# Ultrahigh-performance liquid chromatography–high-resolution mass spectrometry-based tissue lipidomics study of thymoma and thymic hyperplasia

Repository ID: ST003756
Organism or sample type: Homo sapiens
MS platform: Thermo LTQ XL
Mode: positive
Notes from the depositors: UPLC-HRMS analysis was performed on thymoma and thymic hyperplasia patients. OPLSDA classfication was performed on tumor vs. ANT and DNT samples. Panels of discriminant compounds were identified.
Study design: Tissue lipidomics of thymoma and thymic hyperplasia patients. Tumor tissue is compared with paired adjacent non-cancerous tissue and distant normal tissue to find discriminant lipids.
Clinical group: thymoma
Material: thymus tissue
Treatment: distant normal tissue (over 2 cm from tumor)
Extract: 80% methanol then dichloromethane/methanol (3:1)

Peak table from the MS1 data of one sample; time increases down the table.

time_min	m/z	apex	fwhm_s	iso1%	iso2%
3.51	384.336	9.6e3	13	-	-
3.53	199.990	3.6e3	16	-	-
3.53	429.376	3.1e3	22	-	-
3.58	242.175	1.1e4	50	-	-
3.60	180.081	4.3e3	21	-	-
3.60	526.395	3.0e3	63	-	-
3.62	205.075	5.6e3	5	-	-
3.67	198.115	7.7e3	6	-	-
3.67	384.367	3.5e3	14	-	-
3.69	429.417	6.0e3	22	-	-
3.69	199.984	4.3e3	9	-	-
3.69	429.514	3.6e3	21	-	-
3.69	141.138	3.6e3	55	-	-
3.71	368.389	1.7e4	12	25	-
3.71	198.114	7.4e3	17	-	-
3.73	471.414	2.9e3	55	-	-
3.74	267.983	1.1e4	154	-	-
3.76	273.494	3.3e3	15	-	-
3.76	201.008	2.8e3	33	-	-
3.78	384.335	1.2e4	16	-	-
3.78	442.353	4.5e3	10	-	-
3.80	429.396	8.0e3	29	-	-
3.80	429.433	2.8e3	28	-	-
3.83	380.388	3.1e3	10	-	-
3.85	333.334	3.3e3	77	-	-
3.85	384.376	2.8e3	19	-	-
3.87	448.390	1.3e4	9	30	-
3.89	429.373	7.0e3	9	37	-
3.92	384.356	1.2e4	10	-	-
3.92	198.120	7.4e3	4	-	-
3.92	429.416	7.1e3	6	-	-
3.92	178.037	4.4e3	28	-	-
3.92	699.509	3.5e3	10	-	-
3.92	105.069	3.2e3	27	-	-
3.94	384.335	1.2e4	49	34	-
3.97	431.351	2.1e4	6	25	-
3.97	476.409	2.0e4	6	27	-
3.99	157.134	3.7e3	25	-	-
4.01	225.197	2.7e3	10	-	-
4.03	199.981	4.6e3	16	-	-
4.06	846.221	3.1e3	8	-	-
4.12	821.842	1.0e4	9	58	20
4.12	198.116	7.9e3	14	-	-
4.12	384.370	5.8e3	45	-	-
4.13	438.490	3.0e3	6	-	-
4.15	429.521	3.4e3	10	-	-
4.15	966.413	3.0e3	8	-	-
4.15	366.373	2.9e3	18	-	-
4.15	919.602	2.8e3	19	-	-
4.17	368.352	7.8e3	7	-	-
4.17	384.326	5.7e3	22	-	-
4.17	331.340	3.1e3	78	-	-
4.17	384.384	2.9e3	27	-	-
4.19	429.423	5.0e3	10	-	-
4.19	765.744	3.0e3	7	-	-
4.20	198.119	8.4e3	16	-	-
4.20	509.382	2.9e3	5	-	-
4.22	535.398	8.7e3	7	35	-
4.24	580.455	5.8e3	7	42	-
4.24	428.384	2.8e3	33	-	-
4.25	429.367	3.6e3	10	-	-
4.25	470.419	3.5e3	24	-	-
4.25	300.202	3.2e3	30	-	-
4.27	457.399	6.9e3	48	-	-
4.29	458.439	5.6e3	90	-	-
4.29	453.387	4.3e3	77	-	-
4.29	429.379	4.1e3	24	-	-
4.29	768.690	3.6e3	44	-	-
4.29	966.383	3.0e3	5	-	-
4.31	198.123	8.5e3	5	-	-
4.31	236.113	5.3e3	12	-	-
4.31	861.234	3.1e3	14	-	-
4.31	314.269	3.0e3	103	-	-
4.31	326.378	2.9e3	35	-	-
4.32	485.466	1.0e4	38	26	-
4.32	305.303	6.6e3	29	-	-
4.32	471.415	3.2e3	77	-	-
4.34	455.420	3.4e3	64	-	-
4.36	384.324	6.8e3	12	-	-
4.36	199.983	6.2e3	43	-	-
4.36	338.334	5.7e3	7	-	-
4.38	301.141	2.7e3	9	-	-
4.39	463.149	5.5e3	4	-	-
4.39	384.379	3.5e3	48	-	-
4.39	386.360	3.0e3	11	-	-
4.41	670.466	1.1e4	7	35	-
4.41	698.497	9.2e3	14	39	-
4.41	146.081	3.9e3	13	-	-
4.41	339.330	3.1e3	6	-	-
4.45	384.360	1.6e4	28	26	-
4.45	102.126	1.3e4	14	-	-
4.45	429.391	1.0e4	32	-	-
4.45	198.116	9.2e3	8	-	-
4.45	385.339	8.5e3	8	-	-
4.45	386.347	4.1e3	8	-	-
4.45	966.376	2.9e3	20	-	-
4.45	280.264	2.9e3	96	-	-
4.46	384.337	2.0e4	34	-	-
4.46	464.517	4.7e3	20	-	-
4.46	846.223	3.0e3	36	-	-
4.48	429.419	7.7e3	45	-	-
4.48	722.680	2.7e3	10	65	-
4.51	516.425	2.1e4	8	28	-
4.51	544.456	1.4e4	6	23	-
4.51	152.071	9.5e3	61	-	-
4.53	178.159	3.0e3	107	-	-
4.53	384.309	2.8e3	24	-	-
4.53	539.527	2.8e3	14	-	-
4.55	384.357	2.0e4	54	-	-
4.55	463.150	3.4e3	10	-	-
4.55	430.419	2.7e3	21	-	-
4.55	890.250	2.7e3	17	-	-
4.57	198.124	9.2e3	3	-	-
4.57	402.348	3.8e3	7	-	-
4.57	141.138	2.8e3	11	-	-
4.58	686.181	4.5e3	17	-	-
4.58	380.316	2.8e3	78	-	-
4.60	457.436	2.6e4	100	-	-
4.60	427.357	1.5e4	10	-	-
4.60	195.123	8.0e3	24	-	-
4.60	413.266	5.5e3	34	-	-
4.60	238.096	5.3e3	5	-	-
4.60	136.061	3.4e3	17	-	-
4.60	936.296	3.4e3	14	-	-
4.60	286.238	3.0e3	217	-	-
4.60	199.986	2.8e3	11	-	-
4.62	199.982	6.0e3	26	-	-
4.62	244.191	5.5e3	5	-	-
4.62	429.503	4.7e3	32	-	-
4.62	384.313	3.6e3	53	-	-
4.62	229.200	2.7e3	45	-	-
4.64	160.181	5.5e3	33	-	-
4.64	443.351	5.0e3	11	-	-
4.67	429.394	9.9e3	14	-	-
4.67	198.117	8.3e3	18	-	-
4.67	447.382	5.7e3	9	-	-
4.67	209.097	3.2e3	57	-	-
4.69	675.543	9.3e3	10	43	-
4.69	338.333	5.6e3	21	-	-
4.69	102.130	4.7e3	7	-	-
4.69	362.151	2.8e3	4	-	-
4.71	875.575	3.2e3	22	-	-
4.71	384.401	3.0e3	20	-	-
4.71	628.585	2.8e3	8	-	-
4.74	429.380	4.4e3	5	-	-
4.74	835.858	3.0e3	10	-	-
4.81	436.342	4.0e4	160	-	-
4.81	130.159	3.4e4	324	-	-
4.81	831.570	5.5e3	13	-	-
4.83	701.558	2.3e4	9	-	-
4.83	584.560	1.7e4	9	29	-
4.83	383.399	6.5e3	36	-	-
4.83	174.128	5.4e3	65	-	-
4.83	339.336	3.5e3	38	-	-
4.83	362.326	2.9e3	16	-	-
4.84	436.349	2.9e3	30	-	-
4.86	526.517	2.7e3	5	-	-
4.88	339.337	2.9e3	12	-	-
4.90	111.091	2.1e4	256	-	-
4.90	830.568	1.2e4	14	-	-
4.90	429.383	4.2e3	7	-	-
4.90	429.475	3.5e3	5	-	-
4.93	198.117	8.7e3	21	-	-
4.93	117.102	3.9e3	29	-	-
4.95	437.344	7.5e3	90	-	-
4.95	799.910	3.1e3	5	-	-
4.99	429.396	1.0e4	26	-	-
4.99	368.425	8.5e3	56	-	-
4.99	429.422	6.1e3	23	-	-
4.99	490.533	4.3e3	12	-	-
4.99	429.457	4.0e3	8	-	-
4.99	429.386	2.9e3	10	-	-
4.99	312.363	2.9e3	18	-	-
5.00	726.530	3.1e4	5	39	-
5.00	442.399	3.4e3	67	-	-
5.02	235.181	2.8e3	17	-	-
5.07	198.122	7.8e3	5	-	-
5.07	338.321	3.6e3	16	-	-
5.09	702.561	7.2e3	12	-	-
5.09	160.181	6.0e3	12	-	-
5.09	161.107	4.3e3	12	-	-
5.09	788.539	2.8e3	15	-	-
5.11	730.537	2.5e4	12	44	14
5.11	324.217	9.4e3	17	-	-
5.11	193.974	5.4e3	13	-	-
5.11	404.313	3.3e3	16	-	-
5.11	445.376	2.9e3	22	-	-
5.12	412.378	2.2e4	18	-	-
5.12	355.368	1.9e4	10	18	-
5.12	423.306	8.5e3	37	-	-
5.12	268.076	6.7e3	55	-	-
5.12	428.336	6.6e3	20	-	-
5.12	789.668	5.1e3	13	-	-
5.12	287.074	4.6e3	11	-	-
5.12	406.917	3.6e3	14	-	-
5.12	673.661	3.1e3	7	-	-
5.14	384.360	2.5e4	13	-	-
5.14	767.686	1.4e4	12	56	-
5.14	198.118	1.3e4	15	-	-
5.14	385.341	9.5e3	13	-	-
5.14	384.366	8.9e3	21	-	-
5.14	384.326	8.2e3	12	-	-
5.14	259.966	8.1e3	11	-	-
5.14	231.971	7.0e3	14	-	-
5.14	385.338	6.8e3	8	-	-
5.14	172.133	5.9e3	6	-	-
5.14	283.019	5.5e3	12	-	-
5.14	379.354	5.2e3	7	-	-
5.14	384.381	5.1e3	6	-	-
5.14	340.357	4.3e3	10	-	-
5.14	383.335	4.1e3	46	-	-
5.14	157.133	4.1e3	6	-	-
5.14	366.373	3.8e3	9	-	-
5.16	336.326	1.4e4	17	17	-
5.16	356.316	1.1e4	18	-	-
5.16	238.095	1.1e4	11	-	-
5.16	105.042	8.0e3	7	-	-
5.16	409.017	5.2e3	13	-	-
5.16	429.442	4.8e3	7	-	-
5.16	384.314	3.6e3	25	-	-
5.16	151.096	3.6e3	12	-	-
5.16	199.988	3.5e3	7	-	-
5.16	384.392	3.4e3	17	-	-
5.16	272.938	3.2e3	29	-	-
5.16	356.940	3.1e3	16	-	-
5.16	172.076	3.0e3	14	-	-
5.16	144.065	2.9e3	60	-	-
5.16	344.228	2.8e3	52	-	-
5.17	434.323	1.4e4	12	29	-
5.17	102.126	1.1e4	11	-	-
5.17	221.060	9.9e3	32	-	-
5.17	384.323	9.3e3	9	-	-
5.17	384.371	7.7e3	18	29	-
5.17	286.927	6.1e3	11	-	-
5.17	721.680	5.7e3	11	73	-
5.17	487.038	4.4e3	6	-	-
5.17	199.979	4.4e3	12	-	-
5.17	788.521	3.9e3	6	-	-
5.17	229.675	3.6e3	5	-	-
5.17	334.112	3.6e3	13	-	-
5.17	152.947	3.4e3	9	-	-
5.17	703.707	3.4e3	11	-	-
5.17	232.049	3.4e3	95	-	-
5.17	307.055	3.3e3	77	-	-
5.17	229.199	3.0e3	44	-	-
5.17	378.989	2.8e3	12	-	-
5.19	384.356	2.6e4	12	21	15
5.19	384.336	2.6e4	9	-	-
5.19	338.328	1.6e4	8	-	-
5.19	356.352	1.3e4	13	-	-
5.19	360.323	1.0e4	9	-	-
5.19	433.367	8.7e3	7	-	-
5.19	438.346	8.3e3	6	-	-
5.19	415.389	7.0e3	42	-	-
5.19	385.361	6.9e3	15	-	-
5.19	413.381	6.3e3	14	-	-
5.19	429.448	5.2e3	26	-	-
5.19	274.018	5.1e3	15	-	-
5.19	384.935	5.1e3	13	-	-
5.19	488.393	4.8e3	24	-	-
5.19	966.247	4.4e3	15	-	-
5.19	384.401	3.3e3	9	-	-
5.19	618.400	3.1e3	15	-	-
5.19	352.321	2.9e3	18	-	-
5.19	301.126	2.9e3	26	-	-
5.19	258.041	2.7e3	9	-	-
5.19	198.038	2.7e3	12	-	-
5.21	431.351	1.4e4	8	34	-
5.21	338.332	1.1e4	19	-	-
5.21	168.123	6.5e3	19	-	-
5.21	476.408	5.6e3	8	-	-
5.21	224.956	5.4e3	10	-	-
5.21	384.309	4.9e3	15	-	-
5.21	651.565	4.4e3	31	-	-
5.21	430.383	4.2e3	14	-	-
5.21	312.017	4.0e3	30	-	-
5.21	384.383	4.0e3	29	-	-
5.21	408.419	3.9e3	12	-	-
5.21	906.944	3.9e3	8	-	-
5.21	464.373	3.7e3	17	-	-
5.21	176.107	3.7e3	56	-	-
5.21	198.198	2.8e3	59	-	-
5.22	199.984	7.7e3	18	-	-
5.22	677.693	4.5e3	22	-	-
5.22	572.440	2.9e3	13	-	-
5.24	584.560	2.1e4	8	32	-
5.24	198.115	1.1e4	5	-	-
5.24	384.373	7.3e3	9	-	-
5.24	662.500	4.9e3	10	-	-
5.24	677.581	3.2e3	33	-	-
5.24	424.302	3.1e3	11	-	-
5.24	241.564	2.9e3	15	-	-
5.24	172.097	2.8e3	21	-	-
5.26	199.982	7.7e3	41	-	-
5.26	235.181	3.1e3	10	-	-
5.27	832.584	5.5e3	7	-	-
5.27	447.383	3.7e3	13	-	-
5.27	128.070	2.7e3	9	-	-
5.29	516.424	4.3e3	15	-	-
5.29	191.086	4.3e3	9	-	-
5.31	750.561	1.4e4	43	44	-
5.31	361.244	8.8e3	65	-	-
5.31	876.558	6.8e3	8	-	-
5.31	766.556	4.5e3	41	-	-
5.31	146.117	4.2e3	9	-	-
5.31	137.071	3.0e3	8	-	-
5.31	330.264	2.8e3	40	-	-
5.32	386.377	7.1e3	27	-	-
5.34	338.335	6.8e3	20	-	-
5.36	877.562	3.4e3	8	-	-
5.36	339.336	2.9e3	12	-	-
5.37	467.550	6.1e3	10	-	-
5.37	384.327	4.1e3	7	-	-
5.39	116.635	3.4e3	9	-	-
5.41	689.559	3.7e4	11	29	8
5.41	384.375	5.2e3	12	-	-
5.41	803.867	4.5e3	12	-	-
5.41	124.039	3.8e3	17	-	-
5.42	856.810	6.2e3	8	49	-
5.42	429.434	4.8e3	37	-	-
5.42	466.508	4.5e3	7	-	-
5.42	799.922	4.0e3	55	-	-
5.42	133.105	3.5e3	46	-	-
5.44	902.573	1.4e4	9	36	16
5.44	198.116	1.0e4	15	-	-
5.44	429.441	4.7e3	14	-	-
5.44	273.494	4.3e3	34	-	-
5.44	187.047	3.9e3	42	-	-
5.44	966.234	3.6e3	12	-	-
5.44	618.391	3.0e3	12	-	-
5.46	384.337	1.7e4	24	32	-
5.46	546.486	1.5e4	39	38	-
5.46	466.521	1.0e4	7	29	-
5.46	458.439	5.8e3	33	-	-
5.46	272.222	5.7e3	14	-	-
5.46	730.548	4.3e3	5	-	-
5.46	218.139	4.1e3	10	-	-
5.46	692.520	3.2e3	10	-	-
5.46	471.451	3.2e3	51	-	-
5.47	186.149	3.2e3	76	-	-
5.49	714.505	3.1e3	11	-	-
5.51	102.126	9.4e3	6	-	-
5.51	724.506	3.5e3	9	64	-
5.51	384.400	3.1e3	17	-	-
5.53	370.355	2.1e4	24	13	-
5.53	334.112	2.9e3	62	-	-
5.54	744.561	6.4e3	28	-	-
5.54	696.474	5.0e3	9	-	-
5.54	852.560	4.6e3	11	-	-
5.54	339.332	3.1e3	38	-	-
5.54	161.107	2.7e3	47	-	-
5.56	764.521	5.7e3	9	41	-
5.56	384.324	4.7e3	21	-	-
5.56	429.383	4.3e3	7	-	-
5.56	213.005	3.6e3	8	-	-
5.58	275.212	7.0e3	115	-	-
5.58	429.423	5.1e3	11	-	-
5.58	413.381	3.1e3	25	-	-
5.59	384.381	3.5e3	25	-	-
5.59	429.453	3.3e3	5	-	-
5.59	745.564	2.8e3	24	-	-
5.61	471.414	3.4e3	86	-	-
5.61	486.470	3.0e3	83	-	-
5.63	160.181	7.1e3	29	-	-
5.63	100.112	5.7e3	11	-	-
5.63	429.446	5.0e3	11	-	-
5.63	738.505	4.7e3	8	-	-
5.63	384.316	4.0e3	8	-	-
5.66	878.574	1.3e4	9	57	15
5.68	237.113	7.1e3	7	-	-
5.68	326.378	2.9e3	34	-	-
5.70	172.076	2.7e3	15	-	-
5.71	384.375	4.2e3	9	-	-
5.71	431.392	4.0e3	3	-	-
5.73	429.392	8.0e3	32	-	-
5.75	430.394	8.9e3	13	-	-
5.75	631.495	5.6e3	8	43	-
5.75	430.359	3.5e3	14	-	-
5.75	494.491	2.8e3	7	-	-
5.76	489.428	3.5e3	18	-	-
5.78	505.424	7.1e3	6	-	-
5.78	539.166	4.5e3	21	-	-
5.78	273.494	4.0e3	26	-	-
5.78	966.235	3.8e3	15	-	-
5.78	158.118	3.4e3	133	-	-
5.78	279.094	3.3e3	57	-	-
5.78	508.436	2.8e3	8	-	-
5.80	822.599	8.3e3	11	52	-
5.80	586.436	5.7e3	8	-	-
5.80	485.358	4.4e3	17	-	-
5.80	165.091	3.3e3	8	-	-
5.80	384.384	3.1e3	22	-	-
5.80	468.334	3.1e3	12	-	-
5.80	772.525	2.8e3	6	-	-
5.82	452.361	1.4e4	10	36	-
5.82	463.377	9.0e3	8	34	-
5.82	338.336	3.8e3	8	-	-
5.83	544.455	7.1e3	8	39	-
5.83	572.487	5.6e3	7	-	-
5.83	740.520	5.5e3	11	55	-
